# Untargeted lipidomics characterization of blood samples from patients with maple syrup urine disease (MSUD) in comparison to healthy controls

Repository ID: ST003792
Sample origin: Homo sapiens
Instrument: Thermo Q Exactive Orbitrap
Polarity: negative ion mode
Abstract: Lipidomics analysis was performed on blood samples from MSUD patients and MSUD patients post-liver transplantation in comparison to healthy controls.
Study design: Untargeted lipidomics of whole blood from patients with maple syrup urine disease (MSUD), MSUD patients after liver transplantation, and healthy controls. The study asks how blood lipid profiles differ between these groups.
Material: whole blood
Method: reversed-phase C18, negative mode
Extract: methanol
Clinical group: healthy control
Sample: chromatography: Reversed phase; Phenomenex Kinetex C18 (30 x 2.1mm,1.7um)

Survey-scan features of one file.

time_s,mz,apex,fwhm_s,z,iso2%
123,469.2840,2.1e5,3,1,-
123,435.2517,1.8e5,5,1,-
123,1163.5814,1.5e5,4,1,36
123,513.3101,1.3e5,2,1,-
123,618.7979,1.3e5,3,2,-
123,239.2014,1.1e5,7,1,-
123,520.3041,9.8e4,2,-,-
123,603.3005,9.1e4,15,1,-
123,557.3361,8.6e4,2,1,-
123,313.2386,7.4e4,5,-,-
123,507.2729,6.1e4,4,-,-
123,1019.6107,5.8e4,2,-,-
123,391.2859,4.4e4,4,-,-
123,601.3626,4.2e4,2,-,-
123,676.4193,3.8e4,3,-,-
123,669.2963,3.6e4,5,-,-
123,367.2315,3.3e4,10,-,-
123,620.3222,3.2e4,4,-,-
123,600.2036,3.1e4,4,-,-
123,287.9943,2.0e4,15,-,-
123,132.8665,1.7e4,41,-,-
123,341.2699,1.3e4,3,-,-
123,1135.6255,1.4e5,5,1,28
123,653.3016,4.3e4,5,-,-
123,806.4099,2.6e4,5,-,-
123,645.3888,2.6e4,2,-,-
123,485.3850,2.3e4,4,-,-
123,704.3786,1.9e4,2,-,-
123,1119.5857,1.9e4,2,-,-
123,690.3980,1.6e4,2,-,-
124,158.9380,9.2e4,80,-,-
124,299.2017,5.5e4,3,-,-
124,558.2832,4.4e4,12,-,-
124,339.2903,4.3e4,8,-,-
124,895.4504,3.7e4,2,1,-
124,553.2741,2.2e4,9,-,-
124,131.0336,2.0e4,32,-,-
124,129.0180,1.8e4,40,-,-
124,158.1256,1.7e4,3,-,-
124,1133.6105,1.5e5,3,1,-
124,409.2253,5.9e4,2,-,-
124,608.3570,4.4e4,3,-,-
124,450.3590,3.5e4,4,-,-
124,277.1659,3.3e4,2,-,-
124,728.3786,2.7e4,3,-,-
124,620.3572,2.2e4,5,-,-
124,271.1188,1.7e4,4,-,-
124,138.0184,1.5e4,66,-,-
124,628.3622,1.5e5,3,1,-
124,680.3786,1.0e5,3,1,-
124,953.4930,8.5e4,3,1,-
124,441.2792,6.9e4,4,-,-
124,328.2312,6.8e4,3,-,-
124,567.3491,2.9e4,3,-,-
124,692.4143,2.6e4,3,-,-
124,1107.5537,1.9e4,2,-,-
125,205.1591,1.9e5,4,1,-
125,464.2781,9.7e4,3,-,-
125,561.2901,9.4e4,4,2,-
125,414.3590,8.7e4,3,-,-
125,398.3275,8.1e4,3,-,-
125,648.3521,4.7e4,4,-,-
125,603.8022,4.7e4,15,-,-
125,596.3342,4.3e4,2,-,-
125,255.2190,2.7e4,19,-,-
125,790.4152,2.4e4,7,-,-
125,255.2217,2.4e4,2,-,-
125,452.7460,1.9e4,4,-,-
125,143.0337,1.9e4,33,-,-
125,203.0554,1.7e4,3,-,-
125,217.0713,1.7e4,8,-,-
126,478.2949,1.4e5,2,-,-
126,415.3218,1.0e5,2,-,-
126,384.2579,9.7e4,8,1,-
126,363.2212,6.6e4,3,-,-
126,309.2049,6.4e4,3,-,-
126,722.3877,5.6e4,9,-,-
126,535.4003,3.3e4,12,-,-
126,1191.6143,3.0e4,3,-,-
126,745.4669,2.4e4,6,-,-
126,241.1807,2.4e4,104,-,-
126,588.2967,2.1e4,3,-,-
126,257.1394,1.9e4,20,-,-
126,255.2468,1.8e4,5,-,-
126,595.3034,2.5e5,5,2,-
126,1119.6343,8.8e4,7,-,-
126,393.2413,7.8e4,3,-,-
126,535.3042,6.8e4,3,-,-
126,293.2124,6.7e4,4,-,-
126,489.3583,5.8e4,5,1,-
126,690.4356,5.4e4,3,-,-
126,718.3948,3.3e4,6,-,-
126,453.3592,2.4e4,4,-,-
126,617.2447,2.2e4,5,-,-
126,131.0701,1.9e4,102,-,-
127,457.3651,6.9e4,2,-,-
127,447.3121,2.8e4,6,-,-
128,622.3722,1.6e5,3,-,-
128,1091.5599,1.5e5,4,1,-
128,694.3940,8.8e4,5,-,-
128,443.3008,8.3e4,8,-,-
128,652.3472,7.1e4,3,-,-
128,545.2762,5.4e4,4,-,-
128,372.2578,5.1e4,6,-,-
128,431.3166,4.8e4,6,-,-
128,750.3842,4.3e4,4,-,-
128,434.2673,3.8e4,3,-,-
128,738.3826,3.5e4,4,-,-
128,443.3168,3.1e4,8,-,-
128,567.2898,2.8e4,9,-,-
128,648.3872,1.1e5,4,-,-
128,585.3631,1.1e5,7,-,-
128,353.2159,1.0e5,4,-,-
128,145.0494,7.1e4,18,-,-
128,609.7492,5.0e4,16,-,-
128,638.3297,4.8e4,6,-,-
128,889.5639,4.4e4,8,-,-
128,748.4041,3.9e4,6,-,-
128,219.0869,3.7e4,15,-,-
128,387.0264,3.4e4,25,-,-
128,762.4193,3.3e4,8,-,-
128,173.0809,3.1e4,19,-,-
128,212.1285,3.0e4,6,-,-
128,306.0767,2.9e4,26,-,-
128,305.0232,2.9e4,12,-,-
128,469.0288,2.5e4,13,-,-
128,301.1295,2.2e4,14,-,-
129,556.3269,1.7e5,3,-,-
129,530.3018,1.7e5,3,-,-
129,1075.6946,1.7e5,2,-,-
129,584.3563,1.6e5,3,-,-
129,138.5874,1.3e5,3,-,-
129,409.2360,9.2e4,5,-,-
129,652.3229,8.7e4,3,-,-
129,1109.4955,8.1e4,3,-,-
129,203.0918,6.4e4,47,-,-
129,231.0870,6.1e4,61,-,-
129,592.2992,5.9e4,5,-,-
129,465.3587,5.6e4,20,-,-
129,159.0651,5.4e4,74,-,-
129,532.3009,4.5e4,7,-,-
129,734.3886,3.4e4,4,-,-
129,173.1173,2.8e4,17,-,-
129,724.4051,2.7e4,6,-,-
130,1077.5788,2.1e5,5,1,32
130,483.2994,2.1e5,2,-,-
130,573.2892,1.4e5,5,2,-
130,670.3951,1.3e5,3,-,-
130,610.3363,1.3e5,3,-,-
130,1117.5711,9.5e4,5,1,-
130,571.3518,8.9e4,4,-,-
130,173.0445,7.3e4,14,-,-
130,932.5128,6.9e4,8,1,-
130,517.3897,6.5e4,13,1,-
130,930.4981,6.3e4,8,1,-
130,606.2887,6.0e4,3,-,-
130,422.2677,5.2e4,6,-,-
130,678.3623,4.0e4,3,-,-
130,227.1649,3.8e4,52,-,-
130,778.4159,3.6e4,4,-,-
130,155.0702,2.9e4,23,-,-
130,381.2470,2.9e4,4,-,-
130,143.0336,2.4e4,5,-,-
130,937.4938,2.3e4,7,-,-
130,157.0495,2.2e4,32,-,-
131,729.3834,2.6e5,3,1,-
131,473.2826,2.5e5,3,-,-
131,594.3413,1.9e5,4,-,-
131,1051.5653,1.9e5,4,1,31
131,538.3149,1.5e5,3,-,-
131,538.2879,8.6e4,4,2,-
131,780.4682,3.6e4,5,-,-
131,632.3567,3.1e4,3,-,-
131,301.1658,3.0e4,9,-,-
131,760.4031,3.0e4,4,-,-
131,688.3830,2.9e4,4,-,-
131,592.3256,2.8e4,6,-,-
131,716.3765,2.8e4,4,-,-
132,652.3831,2.5e5,4,1,-
132,534.2814,2.1e5,3,1,-
132,552.2035,1.3e5,3,-,-
132,668.3788,1.0e5,3,-,-
132,536.2996,9.0e4,4,-,-
132,402.3588,8.5e4,3,-,-
132,568.3256,8.1e4,4,-,-
132,697.3578,7.9e4,4,-,-
132,712.4061,5.8e4,4,-,-
132,644.3187,5.3e4,3,-,-
132,1045.6478,4.8e4,4,-,-
132,1279.9959,4.3e4,3,-,-
132,159.0288,3.9e4,128,-,-
132,199.0968,3.1e4,16,-,-
132,239.0954,2.4e4,17,-,-
132,582.3414,2.3e5,4,1,-
132,973.6264,1.8e5,3,-,-
132,1075.5657,8.6e4,6,1,-
132,638.3685,7.4e4,5,-,-
132,472.2338,6.1e4,5,2,-
132,692.3779,5.8e4,6,-,-
132,439.3429,4.6e4,6,-,-
